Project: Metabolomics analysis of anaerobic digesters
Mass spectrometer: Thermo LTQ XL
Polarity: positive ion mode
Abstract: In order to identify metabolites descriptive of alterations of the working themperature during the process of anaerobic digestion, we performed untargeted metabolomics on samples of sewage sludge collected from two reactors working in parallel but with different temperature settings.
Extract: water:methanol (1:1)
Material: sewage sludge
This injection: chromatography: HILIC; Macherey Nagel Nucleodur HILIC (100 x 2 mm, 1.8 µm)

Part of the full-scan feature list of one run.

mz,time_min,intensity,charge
331.081,11.66,2.8e4,-
101.071,11.66,2.3e4,-
148.060,11.66,2.1e4,-
144.927,11.66,2.1e4,-
194.117,11.66,1.3e4,-
508.991,11.66,1.1e4,-
164.948,11.66,1.0e4,-
81.988,11.67,7.0e4,-
198.185,11.67,2.5e4,-
391.103,11.67,2.3e4,-
118.086,11.67,1.4e4,-
176.102,11.67,1.2e4,-
299.044,11.67,8.4e3,-
269.101,11.69,1.0e4,-
386.073,11.69,9.9e3,-
147.076,11.69,9.7e3,-
204.967,11.70,3.6e4,-
60.063,11.70,1.2e4,-
165.113,11.71,3.7e4,-
464.953,11.71,1.4e4,-
453.137,11.71,1.1e4,-
274.274,11.71,9.1e3,-
382.949,11.74,2.4e4,-
180.987,11.76,4.8e4,-
156.042,11.76,2.9e4,-
203.972,11.76,2.0e4,-
308.933,11.76,1.4e4,-
368.052,11.76,1.2e4,-
327.068,11.76,9.3e3,-
60.044,11.77,4.3e5,-
392.095,11.77,1.3e4,-
341.024,11.77,1.3e4,-
88.075,11.79,6.6e4,-
308.104,11.79,2.3e4,-
286.108,11.79,1.9e4,-
551.354,11.79,1.7e4,-
286.120,11.80,4.1e4,-
286.106,11.80,2.8e4,-
186.992,11.80,1.9e4,-
164.106,11.80,1.3e4,-
345.170,11.80,1.2e4,-
300.946,11.82,6.4e4,-
331.081,11.82,2.1e4,-
234.917,11.82,1.4e4,-
311.095,11.85,1.2e4,-
269.100,11.85,1.1e4,-
212.106,11.86,3.5e4,-
60.063,11.86,1.0e4,-
195.079,11.88,2.4e5,1
233.035,11.88,3.9e4,-
239.043,11.89,2.7e4,-
214.084,11.89,1.5e4,-
330.060,11.89,1.3e4,-
217.061,11.91,9.6e4,-
165.113,11.91,5.1e4,-
360.958,11.91,3.8e4,-
82.026,11.91,2.8e4,-
302.944,11.91,1.6e4,-
122.945,11.91,1.2e4,-
391.224,11.91,9.5e3,-
308.089,11.92,2.1e4,-
178.925,11.92,1.0e4,-
510.056,11.92,9.8e3,-
81.988,11.93,7.4e4,-
326.067,11.93,6.7e4,-
78.955,11.93,1.9e4,-
218.943,11.95,1.1e5,-
610.178,11.95,1.4e4,-
255.017,11.96,2.4e4,-
324.076,11.98,1.2e4,-
269.101,11.98,1.1e4,-
384.026,11.98,1.1e4,-
448.979,11.98,9.6e3,-
327.070,11.99,8.6e3,-
217.104,11.99,8.6e3,-
74.096,12.01,4.6e4,-
268.102,12.01,2.8e4,-
104.989,12.01,2.0e4,-
286.125,12.01,1.6e4,-
384.082,12.01,8.5e3,-
96.921,12.04,6.0e4,-
594.208,12.04,2.1e4,-
164.106,12.04,1.4e4,-
166.106,12.05,2.8e4,-
451.149,12.05,1.4e4,2
121.970,12.05,1.1e4,-
83.060,12.05,8.0e3,-
268.103,12.07,2.4e4,-
76.075,12.07,2.1e4,-
375.251,12.08,1.6e4,-
220.942,12.08,1.2e4,-
268.098,12.10,1.6e4,-
151.096,12.10,9.3e3,-
286.097,12.11,1.1e4,-
194.598,12.11,9.7e3,-
180.987,12.13,4.6e4,-
268.097,12.13,4.3e4,-
288.118,12.13,2.9e4,-
98.919,12.13,2.5e4,-
551.354,12.13,1.8e4,-
